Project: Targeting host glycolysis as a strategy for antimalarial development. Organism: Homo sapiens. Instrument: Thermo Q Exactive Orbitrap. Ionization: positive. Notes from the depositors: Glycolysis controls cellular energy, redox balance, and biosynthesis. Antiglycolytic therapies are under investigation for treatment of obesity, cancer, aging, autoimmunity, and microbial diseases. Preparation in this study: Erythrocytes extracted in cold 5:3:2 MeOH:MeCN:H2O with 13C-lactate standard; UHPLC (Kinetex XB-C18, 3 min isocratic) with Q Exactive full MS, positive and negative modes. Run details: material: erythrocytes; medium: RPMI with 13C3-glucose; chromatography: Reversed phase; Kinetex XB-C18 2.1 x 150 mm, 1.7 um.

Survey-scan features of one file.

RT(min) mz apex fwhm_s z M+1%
1.03 486.861 1.5e5 4 - -
1.03 291.976 1.4e5 3 - -
1.03 213.110 1.2e5 7 - -
1.03 264.845 1.2e5 5 - -
1.03 122.072 1.2e5 4 - -
1.03 418.873 1.1e5 4 - -
1.03 350.886 1.1e5 3 - -
1.03 336.909 1.0e5 3 - -
1.03 199.131 1.0e5 4 - -
1.03 185.129 9.0e4 4 - -
1.04 238.903 2.5e5 5 - -
1.04 191.077 2.3e5 6 - -
1.04 237.146 2.2e5 11 - -
1.04 442.865 2.1e5 5 - -
1.04 628.856 1.4e5 3 - -
1.04 426.890 1.2e5 3 - -
1.04 622.835 1.1e5 3 - -
1.04 140.068 7.8e4 4 - -
1.05 220.931 2.8e5 5 - -
1.05 340.932 2.8e5 5 - -
1.05 492.881 2.8e5 5 - -
1.05 644.829 2.2e5 5 - -
1.05 408.919 2.0e5 5 - -
1.05 560.868 1.8e5 4 - -
1.05 712.817 1.7e5 3 - -
1.07 592.816 3.3e5 5 - -
1.07 660.804 3.3e5 5 - -
1.07 576.842 3.1e5 5 - -
1.07 676.778 2.8e5 5 - -
1.07 744.765 2.3e5 4 - -
1.07 728.791 2.0e5 4 - -
1.07 374.877 1.8e5 5 - -
1.07 812.752 1.7e5 3 - -
1.07 828.727 1.6e5 3 - -
1.07 390.851 1.6e5 5 - -
1.07 796.778 1.4e5 3 - -
1.07 662.801 1.3e5 3 - -
1.07 678.775 1.3e5 3 - -
1.07 185.042 1.3e5 6 - -
1.07 510.852 1.2e5 4 - -
1.07 594.814 1.2e5 4 - -
1.07 880.739 1.1e5 3 - -
1.07 488.791 9.9e4 3 - -
1.07 864.766 9.3e4 3 - -
1.08 608.790 2.7e5 5 - -
1.08 540.803 2.7e5 5 - -
1.08 122.920 2.1e5 5 - -
1.08 760.739 1.8e5 4 - -
1.08 692.752 1.8e5 3 - -
1.08 624.765 1.7e5 4 - -
1.08 474.813 1.5e5 4 - -
1.08 404.828 1.3e5 3 - -
1.08 526.826 1.3e5 3 - -
1.08 610.788 1.3e5 3 - -
1.08 298.187 1.2e5 3 - -
1.08 542.801 1.1e5 4 - -
1.08 776.713 7.7e4 3 - -
1.09 336.844 1.9e5 6 - -
1.10 430.914 2.1e5 5 - -
1.10 650.850 1.4e5 5 - -
1.10 319.113 1.1e5 5 - -
1.10 313.036 8.6e4 3 - -
1.11 884.667 3.4e5 3 - -
1.11 245.079 3.3e5 10 - -
1.11 362.926 2.7e5 5 - -
1.11 582.863 2.7e5 5 - -
1.11 329.010 2.6e5 6 - -
1.11 249.052 2.6e5 8 - -
1.11 253.120 2.5e5 7 - -
1.11 542.732 2.4e5 3 - -
1.11 360.957 2.3e5 3 - -
1.11 169.095 2.3e5 7 - -
1.11 832.652 2.2e5 3 - -
1.11 498.806 2.1e5 3 - -
1.11 171.053 2.0e5 6 - -
1.11 532.847 2.0e5 5 - -
1.11 756.726 1.7e5 3 - -
1.11 187.073 1.7e5 7 - -
1.11 460.768 1.7e5 3 - -
1.11 325.177 1.6e5 6 - -
1.11 886.760 1.5e5 4 - -
1.11 791.720 1.5e5 3 - -
1.11 600.835 1.5e5 5 - -
1.11 276.996 1.4e5 3 - -
1.11 706.759 1.2e5 3 - -
1.11 201.089 1.2e5 6 - -
1.11 650.756 1.2e5 3 - -
1.11 319.019 1.2e5 3 - -
1.11 199.048 1.1e5 5 - -
1.11 480.959 1.1e5 3 - -
1.11 380.897 1.1e5 3 - -
1.11 262.896 1.0e5 3 - -
1.11 261.022 9.8e4 5 - -
1.11 448.886 8.5e4 3 - -
1.12 261.052 3.4e5 9 - -
1.12 610.719 3.3e5 3 - -
1.12 680.705 3.3e5 3 - -
1.12 830.655 3.3e5 3 - -
1.12 374.809 3.3e5 3 - -
1.12 108.949 3.3e5 5 - -
1.12 294.843 3.2e5 4 - -
1.12 734.812 2.8e5 5 - -
1.12 126.921 2.7e5 5 - -
1.12 762.667 2.6e5 3 - -
1.12 231.989 2.5e5 3 - -
1.12 166.951 2.4e5 5 - -
1.12 153.100 2.3e5 8 - -
1.12 178.059 2.0e5 8 - -
1.12 514.780 1.8e5 3 - -
1.12 430.818 1.7e5 3 - -
1.12 294.939 1.7e5 5 - -
1.12 150.977 1.6e5 6 - -
1.12 138.032 1.5e5 8 - -
1.12 79.991 1.5e5 5 - -
1.12 582.767 1.5e5 3 - -
1.12 106.027 1.3e5 7 - -
1.12 429.240 1.2e5 5 - -
1.12 183.074 1.1e5 5 - -
1.12 786.732 7.7e4 4 - -
1.13 246.181 3.2e5 3 - -
1.13 194.033 1.7e5 4 - -
1.13 303.045 1.4e5 3 - -
1.13 167.079 1.4e5 6 - -
1.13 137.069 9.0e4 6 - -
1.14 369.249 2.7e5 4 - -
1.14 154.134 1.7e5 4 - -
1.15 275.046 2.8e5 3 - -
1.16 100.511 2.3e5 3 - -
1.16 99.091 1.6e5 3 - -
1.17 186.956 3.5e5 3 - -
1.17 98.513 3.2e5 3 - -
1.17 145.097 2.9e5 4 - -
1.18 136.022 3.5e5 3 - -
1.18 199.169 3.3e5 3 - -
1.18 221.073 2.3e5 3 - -
1.19 87.093 2.4e5 4 - -
1.25 217.105 2.5e5 6 - -
1.27 233.079 2.6e5 6 - -
1.28 239.051 2.7e5 3 - -
1.28 159.092 2.3e5 5 - -
1.28 239.553 1.8e5 4 - -
1.30 176.989 2.7e5 4 - -
1.30 417.054 2.4e5 3 - -
1.30 160.031 2.1e5 11 - -
1.31 203.223 2.4e5 4 - -
1.31 388.015 1.4e5 4 - -
1.32 221.006 1.8e5 7 - -
1.32 245.953 1.7e5 6 - -
1.32 344.066 1.2e5 3 - -
1.33 372.143 2.3e5 4 - -
1.33 232.961 1.9e5 11 - -
1.33 506.370 1.6e5 4 - -
1.34 167.988 2.5e5 5 - -
1.34 65.002 2.4e5 16 - -
1.35 165.003 3.4e5 7 - -
1.35 158.513 3.3e5 9 - -
1.37 273.955 2.2e5 6 - -
1.37 250.005 2.2e5 3 - -
1.37 147.487 2.1e5 7 - -
1.37 263.954 2.0e5 7 - -
1.37 69.046 1.3e5 11 - -
1.38 261.979 3.5e5 5 - -
1.38 267.978 2.1e5 5 - -
1.38 128.933 1.9e5 7 - -
1.38 135.928 1.7e5 9 - -
1.38 277.906 1.7e5 11 - -
1.38 130.087 1.6e5 2 - -
1.39 165.938 2.1e5 6 - -
1.39 166.967 1.9e5 6 - -
1.39 134.979 1.8e5 13 - -
1.39 149.954 1.8e5 7 - -
1.40 259.939 1.9e5 9 - -
1.40 262.952 1.7e5 9 - -
1.40 184.940 1.4e5 16 - -
1.40 279.903 1.3e5 4 - -
1.40 344.885 1.2e5 4 - -
1.41 261.936 1.3e5 5 - -
1.42 176.969 2.1e5 9 - -
1.42 263.934 1.8e5 6 - -
1.42 153.991 1.8e5 9 - -
1.42 139.988 1.7e5 4 - -
1.42 203.452 1.6e5 11 - -
1.42 233.078 1.5e5 13 - -
1.43 227.957 3.2e5 9 - -
1.43 219.048 1.7e5 4 - -
1.43 172.977 1.6e5 4 - -
1.43 198.957 1.2e5 3 - -
1.44 208.981 2.5e5 10 - -
1.45 217.970 3.5e5 4 - -
1.45 243.973 3.1e5 3 - -
1.45 259.958 1.8e5 11 - -
1.46 167.988 3.2e5 3 - -
1.46 280.162 3.1e5 11 - -
1.46 274.975 3.1e5 3 - -
1.46 273.951 3.0e5 7 - -
1.46 290.947 3.0e5 5 - -
1.46 301.141 2.8e5 6 - -
1.47 299.962 3.3e5 18 - -
1.50 193.953 3.5e5 3 - -
1.50 257.978 1.6e5 4 - -
1.52 274.103 2.5e5 2 - -
1.52 292.959 1.4e5 6 - -
1.52 275.915 9.6e4 10 - -
1.53 152.074 2.9e5 11 - -
1.53 117.103 2.9e5 6 - -
1.53 198.957 2.7e5 6 - -
1.54 301.141 3.1e5 2 - -
1.54 167.499 1.3e5 4 - -
1.55 353.929 1.3e5 8 - -
1.55 196.949 1.2e5 3 - -
1.55 238.092 1.1e5 4 - -
1.56 108.001 2.8e5 3 - -
1.56 356.885 1.3e5 8 - -
1.56 128.933 1.1e5 8 - -
1.58 117.006 3.2e5 3 - -
1.58 237.959 2.9e5 5 - -
1.58 221.948 2.8e5 8 - -
1.58 74.097 2.7e5 4 - -
1.58 145.490 2.2e5 4 - -
1.59 157.083 2.7e5 5 - -
1.59 165.501 1.4e5 6 - -
1.59 158.042 1.2e5 14 - -
1.59 139.021 1.0e5 4 - -
1.59 250.209 8.5e4 4 - -
1.60 79.502 3.1e5 11 - -
1.60 127.494 2.4e5 8 - -
1.61 213.959 2.7e5 9 - -
1.61 340.871 2.4e5 3 - -
1.61 133.948 8.8e4 14 - -
1.61 189.123 7.5e4 8 - -
1.62 157.134 9.1e4 8 - -
1.62 262.953 7.2e4 5 - -
1.63 176.951 2.4e5 18 - -
1.63 225.939 1.0e5 4 - -
1.64 200.952 6.2e4 6 - -
1.65 168.962 3.3e5 14 - -
1.65 278.081 2.2e5 2 - -
1.65 135.928 1.8e5 6 - -
1.65 137.504 1.8e5 4 - -
1.65 163.940 1.1e5 9 - -
1.65 192.159 8.4e4 9 - -
1.66 210.116 2.6e5 9 - -
1.66 69.071 1.6e5 4 - -
1.66 307.083 1.0e5 8 - -
1.66 134.979 1.0e5 19 - -
1.67 191.049 3.1e5 5 - -
1.67 152.967 8.9e4 8 - -
1.67 222.112 8.6e4 13 - -
1.67 158.154 6.4e4 4 - -
1.68 361.002 3.1e5 5 - -
1.68 668.085 3.0e5 5 1 68
1.68 340.081 2.3e5 4 - -
1.68 142.032 2.2e5 5 - -
1.68 207.967 2.1e5 7 - -
1.68 117.066 1.1e5 6 - -
1.68 182.942 1.1e5 4 - -
1.68 313.143 9.5e4 4 - -
1.68 135.080 9.5e4 3 - -
1.69 77.022 3.4e5 4 - -
1.69 180.942 1.1e5 7 - -
1.69 302.986 7.2e4 8 - -
1.69 189.956 6.2e4 7 - -
1.70 424.052 2.7e5 5 - -
1.70 245.059 2.6e5 4 - -
1.70 230.983 2.5e5 9 - -
1.70 207.000 2.3e5 4 - -
1.70 364.011 2.2e5 5 - -
1.70 236.992 2.1e5 4 - -
1.70 185.985 2.0e5 3 - -
1.70 324.412 2.0e5 6 - -
1.70 546.190 1.9e5 5 - -
1.70 177.949 1.9e5 21 - -
1.70 300.986 1.1e5 4 - -
1.70 255.989 1.1e5 5 - -
1.70 190.964 1.0e5 7 - -
1.70 248.148 7.1e4 14 - -
1.70 454.043 7.0e4 4 - -
1.71 241.155 3.0e5 8 - -
1.71 120.528 2.8e5 9 - -
1.71 166.946 2.1e5 6 - -
1.71 251.993 1.2e5 4 - -
1.73 165.938 3.2e5 7 - -
1.73 174.992 2.2e5 6 - -
1.73 275.008 1.7e5 4 - -
1.73 134.920 7.4e4 5 - -
1.73 153.091 6.4e4 4 - -
1.74 108.001 3.2e5 4 - -
1.74 208.980 2.6e5 5 - -
1.74 122.060 2.4e5 4 - -
1.74 187.985 1.8e5 6 - -
1.74 285.014 1.7e5 5 - -
1.74 229.012 9.7e4 8 - -
1.74 119.018 7.8e4 3 - -
1.75 205.987 1.7e5 5 - -
1.76 664.115 2.4e5 8 - -
1.76 147.044 1.9e5 4 - -
1.76 333.064 1.5e5 4 - -
1.76 113.009 8.2e4 6 - -
1.76 175.119 6.6e4 6 - -
1.76 261.110 6.3e4 4 - -
1.77 117.006 2.7e5 5 - -
1.78 78.939 1.8e5 10 - -
1.78 169.097 6.7e4 9 - -
1.79 85.065 1.9e5 4 - -
1.79 182.942 1.7e5 11 - -
1.79 139.021 7.7e4 13 - -
1.79 176.976 6.6e4 5 - -
1.79 196.949 6.4e4 8 - -
1.80 213.959 2.9e5 27 - -
1.80 239.975 1.8e5 4 - -
1.80 223.968 1.8e5 8 - -
1.80 139.963 1.7e5 7 - -
1.80 79.105 1.7e5 9 - -
1.80 171.102 6.7e4 6 - -
1.80 128.082 5.5e4 4 - -
1.81 118.006 2.5e5 21 - -
1.81 128.514 1.8e5 4 - -
1.81 217.107 1.5e5 3 - -
1.81 154.993 7.3e4 3 - -
1.81 114.987 7.0e4 8 - -
1.81 158.958 6.5e4 9 - -
1.82 117.006 2.8e5 8 - -
1.82 72.938 1.7e5 7 - -
1.82 470.144 1.6e5 4 - -
1.82 229.155 1.6e5 6 - -
1.82 269.968 1.2e5 4 - -
1.82 195.175 6.1e4 13 - -
1.82 162.058 5.9e4 8 - -
1.83 125.964 9.1e4 8 - -
1.84 109.001 2.3e5 24 - -
1.84 303.953 1.3e5 4 - -
1.84 132.115 5.6e4 6 - -
1.85 145.988 1.8e5 3 - -
1.86 75.056 3.3e5 3 - -
1.86 81.020 3.2e5 6 - -
1.86 133.065 1.1e5 8 - -
1.86 74.062 7.9e4 11 - -
1.87 78.000 1.2e5 6 - -
1.87 149.133 1.1e5 8 - -
1.87 209.154 1.0e5 4 - -
1.87 175.983 9.5e4 9 - -
1.87 164.079 4.9e4 4 - -
1.88 197.945 2.1e5 23 - -
1.88 209.964 1.8e5 22 - -
1.88 72.938 1.7e5 8 - -
1.88 105.498 1.3e5 14 - -
1.88 145.988 1.2e5 3 - -
1.88 264.969 1.1e5 9 - -
1.88 170.097 1.1e5 7 - -
1.88 112.040 1.0e5 8 - -
1.88 196.952 9.9e4 20 - -
1.88 445.120 9.8e4 5 - -
1.88 175.108 8.9e4 5 - -
1.88 419.315 6.0e4 6 - -
1.88 278.871 5.8e4 6 - -
1.88 149.117 5.7e4 4 - -
1.88 148.040 5.7e4 3 - -
1.89 177.949 1.4e5 11 - -
1.89 127.123 1.2e5 15 - -
1.89 235.169 1.0e5 3 - -
1.90 128.082 5.4e4 7 - -
1.91 131.930 1.2e5 3 - -
1.91 225.939 1.1e5 15 - -
1.91 137.071 8.9e4 4 - -
1.91 180.942 7.9e4 13 - -
1.92 117.006 3.0e5 18 - -
1.92 81.029 1.4e5 4 - -
1.92 173.081 1.2e5 6 - -
1.92 153.959 5.0e4 11 - -
1.94 122.060 2.2e5 5 - -
1.94 148.956 1.2e5 3 - -
1.94 158.986 1.0e5 4 - -
1.94 146.060 9.5e4 15 - -
1.94 183.989 9.5e4 6 - -
1.94 108.045 9.0e4 6 - -
1.94 164.969 8.7e4 13 - -
1.94 200.952 8.3e4 13 - -
1.94 179.950 8.2e4 3 - -
1.94 121.069 4.9e4 8 - -
1.95 85.049 1.7e5 11 - -
1.96 119.082 1.3e5 5 - -
1.96 79.053 1.3e5 11 - -
1.96 98.072 1.2e5 6 - -
1.96 126.103 9.3e4 8 - -
1.96 155.070 9.0e4 12 - -
1.96 314.085 8.5e4 3 - -
1.96 101.108 6.2e4 6 - -
1.96 303.059 5.2e4 8 - -
1.96 150.063 4.5e4 4 - -
1.97 78.993 1.1e5 13 - -
1.97 158.081 9.3e4 11 - -
1.97 248.147 9.2e4 4 - -
1.97 73.029 8.8e4 36 - -
1.97 211.169 5.1e4 4 - -
1.98 253.990 1.3e5 11 - -
1.98 165.091 9.5e4 11 - -
1.98 157.170 9.3e4 8 - -
2.00 79.054 1.1e5 5 - -
2.00 201.976 1.0e5 6 - -
2.00 79.061 9.6e4 8 - -
